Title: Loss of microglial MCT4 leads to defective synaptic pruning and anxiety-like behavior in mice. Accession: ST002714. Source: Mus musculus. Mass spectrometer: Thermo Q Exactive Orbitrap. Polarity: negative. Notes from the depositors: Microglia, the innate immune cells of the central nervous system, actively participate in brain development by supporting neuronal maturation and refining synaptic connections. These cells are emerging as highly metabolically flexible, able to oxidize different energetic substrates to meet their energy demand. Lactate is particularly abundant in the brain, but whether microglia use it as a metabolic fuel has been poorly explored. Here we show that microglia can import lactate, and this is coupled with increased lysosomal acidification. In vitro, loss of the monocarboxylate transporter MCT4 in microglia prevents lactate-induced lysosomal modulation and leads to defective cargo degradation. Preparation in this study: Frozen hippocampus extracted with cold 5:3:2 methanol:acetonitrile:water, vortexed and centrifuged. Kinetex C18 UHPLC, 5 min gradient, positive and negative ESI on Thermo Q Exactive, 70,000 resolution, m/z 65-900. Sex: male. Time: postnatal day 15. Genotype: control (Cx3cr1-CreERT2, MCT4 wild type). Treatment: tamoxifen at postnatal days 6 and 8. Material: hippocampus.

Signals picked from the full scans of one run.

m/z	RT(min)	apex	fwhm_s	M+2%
157.050	1.14	3.6e3	4	-
82.016	1.14	3.5e3	11	-
193.072	1.14	3.5e3	6	-
302.963	1.14	3.2e3	9	-
121.039	1.15	3.4e4	18	-
118.941	1.15	5.8e3	42	-
122.958	1.15	3.5e3	8	-
192.948	1.16	6.9e3	18	-
178.061	1.16	6.3e3	49	-
116.931	1.16	5.3e3	29	-
108.936	1.16	5.2e3	38	-
202.996	1.16	4.6e3	13	-
125.059	1.16	4.2e3	11	-
170.056	1.16	3.9e3	7	-
114.029	1.16	3.6e3	4	-
222.120	1.16	3.5e3	8	-
73.015	1.17	1.2e4	46	-
94.982	1.17	6.2e3	8	-
130.094	1.17	5.0e3	15	-
160.060	1.17	5.0e3	29	-
289.945	1.17	4.5e3	6	-
99.055	1.17	4.1e3	6	-
191.983	1.17	3.4e3	5	-
274.917	1.18	3.5e3	4	-
299.098	1.18	3.3e3	5	-
100.998	1.19	5.8e4	4	-
99.990	1.19	1.2e4	5	-
97.003	1.20	1.2e4	10	-
90.008	1.20	1.1e4	25	-
199.133	1.20	3.7e3	9	-
73.039	1.21	9.6e3	47	-
93.008	1.21	1.4e4	40	-
96.983	1.21	7.4e3	46	-
204.063	1.21	6.5e3	7	-
147.044	1.22	1.3e4	9	-
232.059	1.22	6.5e3	9	-
80.000	1.22	6.5e3	13	-
93.000	1.22	4.7e3	25	-
142.061	1.22	4.6e3	17	-
153.029	1.22	4.6e3	5	-
184.949	1.22	4.2e3	3	-
158.958	1.22	4.0e3	12	-
308.045	1.23	3.7e3	4	-
153.066	1.23	3.6e3	5	-
137.936	1.23	3.5e3	2	-
218.982	1.23	3.1e3	4	-
157.061	1.24	9.3e3	17	-
240.870	1.24	5.9e3	35	-
187.097	1.24	5.3e3	16	-
102.932	1.24	4.4e3	4	-
185.081	1.24	4.2e3	9	-
173.056	1.24	4.1e3	6	-
178.965	1.24	4.1e3	6	-
155.902	1.24	4.0e3	7	-
208.949	1.24	3.9e3	3	-
137.046	1.24	3.3e3	10	-
85.003	1.25	5.5e4	52	-
156.920	1.25	9.5e3	42	-
124.039	1.25	5.4e3	14	-
274.883	1.25	4.6e3	13	-
92.032	1.25	4.1e3	5	-
232.978	1.25	4.0e3	8	-
172.973	1.25	3.0e3	5	-
112.003	1.26	5.2e3	28	-
363.034	1.26	4.2e3	4	-
124.014	1.27	1.2e4	30	-
76.002	1.28	6.9e3	50	-
242.943	1.28	4.2e3	10	-
345.024	1.28	3.1e3	9	-
96.959	1.29	7.0e4	25	-
76.968	1.29	4.1e4	48	-
116.034	1.29	1.9e4	57	-
102.018	1.29	1.7e4	52	-
90.018	1.29	1.3e4	49	-
99.027	1.29	5.9e3	23	-
144.974	1.29	4.9e3	29	-
131.035	1.29	4.9e3	8	-
161.011	1.29	4.8e3	21	-
176.933	1.29	4.7e3	9	-
137.890	1.29	4.5e3	3	-
237.871	1.29	4.3e3	17	-
166.930	1.29	4.2e3	5	-
202.996	1.29	4.2e3	8	-
223.118	1.29	4.1e3	14	-
130.094	1.29	3.8e3	10	-
191.019	1.29	3.8e3	8	-
177.040	1.29	3.6e3	13	-
116.053	1.30	5.3e3	42	-
112.998	1.30	5.2e3	9	-
365.931	1.30	4.4e3	4	-
374.992	1.30	4.3e3	4	-
168.988	1.30	4.1e3	6	-
193.072	1.30	3.5e3	5	-
211.904	1.31	3.9e3	4	-
164.963	1.31	3.0e3	4	-
93.027	1.32	3.5e3	7	-
154.011	1.33	4.0e3	4	-
184.949	1.33	4.3e3	5	-
171.019	1.33	3.8e3	9	-
113.988	1.33	3.7e3	6	-
218.982	1.34	3.7e3	6	-
129.066	1.35	3.2e3	4	-
76.986	1.37	7.5e3	44	-
216.853	1.37	7.3e3	25	-
122.958	1.37	4.5e3	23	-
226.948	1.39	5.1e3	46	-
230.904	1.39	3.6e3	13	-
100.932	1.39	3.5e3	8	-
241.083	1.40	1.0e4	4	-
136.990	1.40	5.1e3	33	-
141.984	1.40	4.6e3	11	-
102.932	1.40	4.5e3	7	-
156.954	1.41	4.5e3	9	-
270.926	1.41	3.7e3	8	-
238.869	1.42	3.7e3	8	-
194.981	1.43	1.3e4	26	-
116.932	1.43	4.1e3	4	-
97.028	1.43	3.1e3	4	-
146.995	1.44	4.6e3	18	-
159.014	1.45	4.0e4	26	-
168.910	1.45	2.8e4	41	-
170.905	1.45	1.2e4	40	-
94.982	1.45	5.5e3	6	-
206.949	1.45	5.3e3	33	-
94.003	1.45	5.3e3	4	-
336.938	1.45	3.9e3	4	-
190.918	1.45	3.7e3	4	-
222.976	1.46	3.5e4	26	-
100.998	1.46	2.9e4	4	-
199.892	1.46	5.1e3	10	-
188.980	1.46	4.0e3	2	-
130.094	1.46	3.9e3	12	-
332.981	1.46	3.8e3	3	-
190.967	1.46	3.3e3	5	-
148.956	1.46	3.3e3	8	-
186.899	1.46	3.1e3	3	-
189.013	1.46	3.1e3	4	-
225.920	1.46	4.6e3	10	-
275.929	1.46	3.7e3	3	-
234.945	1.47	8.0e3	42	-
244.982	1.47	5.4e3	30	-
162.971	1.47	4.4e3	6	-
203.029	1.48	4.3e3	6	-
133.984	1.48	3.7e3	16	-
248.960	1.48	3.2e3	5	-
146.035	1.49	3.4e3	4	-
102.987	1.50	1.2e4	28	-
148.961	1.50	5.6e3	18	-
215.009	1.50	5.4e3	28	-
288.899	1.50	5.0e3	37	-
74.992	1.51	1.1e4	20	-
94.976	1.51	5.3e3	11	-
326.110	1.51	3.9e3	5	-
168.948	1.52	4.9e4	43	-
169.908	1.52	3.0e4	39	-
210.958	1.52	3.0e4	43	-
229.929	1.52	2.0e4	43	-
152.970	1.52	1.7e4	25	-
117.003	1.52	1.2e4	22	-
134.959	1.52	1.2e4	25	-
220.929	1.52	1.1e4	18	-
146.996	1.52	5.8e3	13	-
183.909	1.52	5.3e3	26	-
204.951	1.52	5.0e3	7	-
136.973	1.52	4.5e3	5	-
254.997	1.52	3.6e3	8	-
218.925	1.52	3.5e3	6	-
180.965	1.53	1.6e4	23	-
192.933	1.53	8.6e3	18	-
187.918	1.53	7.6e3	17	-
198.953	1.53	7.6e3	44	-
160.014	1.53	5.4e3	25	-
154.910	1.53	4.9e3	13	-
182.962	1.53	4.6e3	12	-
144.110	1.54	4.2e3	20	-
184.949	1.54	4.1e3	12	-
227.040	1.54	3.6e3	5	-
211.904	1.55	5.4e3	17	-
165.040	1.55	3.6e3	5	-
109.940	1.56	8.8e3	26	-
274.957	1.56	5.7e3	19	-
252.917	1.56	4.8e3	3	-
137.935	1.56	4.5e3	14	-
196.943	1.57	4.5e4	43	-
238.954	1.57	4.1e4	48	-
144.998	1.57	3.8e4	27	-
210.921	1.57	2.7e4	44	-
208.960	1.57	2.6e4	27	-
270.942	1.57	1.8e4	23	-
224.973	1.57	6.0e3	24	-
84.021	1.57	4.3e3	8	-
248.960	1.57	3.9e3	4	-
126.018	1.57	3.8e3	7	-
198.939	1.57	3.2e3	4	-
299.098	1.57	3.0e3	3	-
252.969	1.58	2.2e4	47	-
236.992	1.58	1.9e4	33	-
212.916	1.58	1.1e4	39	-
166.983	1.58	9.1e3	55	-
274.883	1.58	7.1e3	18	-
